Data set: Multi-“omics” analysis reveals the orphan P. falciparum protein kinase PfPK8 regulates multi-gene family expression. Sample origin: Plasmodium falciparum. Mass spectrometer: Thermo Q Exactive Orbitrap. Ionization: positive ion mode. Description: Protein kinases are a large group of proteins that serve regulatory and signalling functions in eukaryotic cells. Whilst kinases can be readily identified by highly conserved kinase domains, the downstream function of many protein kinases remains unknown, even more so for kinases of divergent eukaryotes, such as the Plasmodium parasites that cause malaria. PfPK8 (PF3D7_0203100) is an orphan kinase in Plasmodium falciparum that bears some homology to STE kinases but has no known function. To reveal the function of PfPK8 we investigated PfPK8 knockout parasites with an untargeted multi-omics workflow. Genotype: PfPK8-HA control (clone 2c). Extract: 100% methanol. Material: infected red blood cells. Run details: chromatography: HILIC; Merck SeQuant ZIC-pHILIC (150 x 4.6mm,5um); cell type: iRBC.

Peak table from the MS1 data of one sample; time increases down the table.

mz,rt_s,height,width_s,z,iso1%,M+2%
413.790,1559,1.3e5,26,2,30,-
526.372,1565,1.2e5,8,-,-,-
269.194,1567,1.4e5,344,-,-,-
1242.702,1567,1.1e5,10,-,-,-
422.892,1568,2.7e5,17,-,-,-
329.891,1568,1.9e5,13,-,-,-
409.230,1568,1.9e5,12,-,-,-
488.839,1568,1.5e5,12,-,-,-
705.838,1569,8.6e5,14,1,16,-
495.883,1569,5.2e5,15,-,-,-
1010.768,1569,3.2e5,15,-,-,-
538.376,1569,2.1e5,6,-,-,-
550.836,1569,2.0e5,5,-,-,-
875.776,1569,1.9e5,11,-,-,-
969.277,1569,1.3e5,11,-,-,-
128.957,1570,9.4e5,11,-,-,-
475.874,1570,6.4e5,16,-,-,-
926.785,1570,5.5e5,13,1,19,-
371.882,1570,3.8e5,15,-,-,-
433.882,1570,3.7e5,15,-,-,-
393.863,1570,3.7e5,13,-,-,-
780.799,1570,3.2e5,14,-,-,-
717.331,1570,2.2e5,15,-,-,-
314.903,1570,2.2e5,14,-,-,-
519.836,1570,2.1e5,9,-,-,-
885.295,1570,1.9e5,8,-,-,-
854.294,1570,1.5e5,11,-,-,-
791.793,1570,1.4e5,12,-,-,-
1012.741,1570,1.2e5,11,-,-,-
718.798,1570,1.2e5,8,-,-,-
128.963,1571,1.2e6,17,-,-,-
601.847,1571,9.9e5,13,1,13,-
769.812,1571,7.7e5,13,1,18,-
658.774,1571,6.9e5,15,-,-,-
1030.777,1571,6.2e5,14,-,-,-
614.810,1571,6.1e5,14,-,-,-
696.814,1571,5.5e5,12,-,-,-
444.874,1571,4.9e5,14,-,-,-
581.838,1571,4.8e5,11,-,-,-
895.785,1571,4.6e5,11,1,12,-
360.893,1571,3.7e5,17,-,-,-
168.961,1571,3.7e5,10,-,-,-
665.819,1571,3.1e5,11,-,-,-
234.943,1571,2.9e5,10,-,-,-
307.896,1571,2.4e5,12,-,-,-
948.769,1571,2.1e5,16,-,-,-
999.775,1571,2.0e5,10,-,-,-
664.349,1571,1.9e5,14,2,74,-
1032.755,1571,1.9e5,15,-,-,-
833.783,1571,1.9e5,13,-,-,-
391.891,1571,1.7e5,17,-,-,-
644.340,1571,1.7e5,11,2,65,-
927.286,1571,1.6e5,13,2,65,-
602.349,1571,1.3e5,11,2,95,-
529.358,1571,1.3e5,11,-,-,-
518.367,1571,1.2e5,11,-,-,-
287.900,1571,1.2e5,5,-,-,-
738.811,1572,1.2e6,14,1,11,-
590.856,1572,1.2e6,15,1,12,-
968.776,1572,1.1e6,13,1,19,-
663.847,1572,1.0e6,13,1,14,-
822.794,1572,9.5e5,15,1,12,-
537.874,1572,8.6e5,15,1,14,-
727.820,1572,8.4e5,14,1,15,-
413.861,1572,8.4e5,13,-,-,-
842.803,1572,8.3e5,13,1,18,-
506.874,1572,8.0e5,16,1,14,-
1052.759,1572,7.9e5,12,1,15,-
862.813,1572,7.9e5,15,1,13,-
946.795,1572,7.2e5,13,1,13,-
831.812,1572,4.8e5,13,1,11,-
853.794,1572,4.8e5,13,-,-,-
592.798,1572,4.0e5,17,-,-,-
106.971,1572,4.0e5,18,-,-,-
937.777,1572,4.0e5,13,-,-,-
1114.760,1572,3.2e5,13,1,32,-
1063.749,1572,3.2e5,10,-,-,-
398.885,1572,3.1e5,16,-,-,-
928.756,1572,2.6e5,10,-,-,-
804.755,1572,2.3e5,9,-,-,-
759.322,1572,2.2e5,13,-,-,-
749.801,1572,2.1e5,10,-,-,-
1189.719,1572,1.9e5,6,-,-,-
591.358,1572,1.8e5,12,2,78,-
447.348,1572,1.8e5,9,-,-,-
1094.747,1572,1.7e5,17,-,-,-
728.322,1572,1.7e5,11,2,75,-
613.340,1572,1.7e5,8,-,-,-
560.358,1572,1.6e5,8,2,60,-
1105.738,1572,1.5e5,16,-,-,-
1043.740,1572,1.4e5,6,-,-,-
507.375,1572,1.3e5,11,2,82,-
1011.266,1572,1.2e5,6,-,-,-
742.758,1572,1.2e5,8,-,-,-
414.363,1572,1.2e5,6,-,-,-
677.814,1572,1.1e5,14,-,-,-
758.821,1573,1.2e6,11,1,16,-
621.856,1573,1.2e6,13,-,-,-
579.865,1573,1.1e6,15,1,11,-
685.829,1573,9.8e5,13,1,15,-
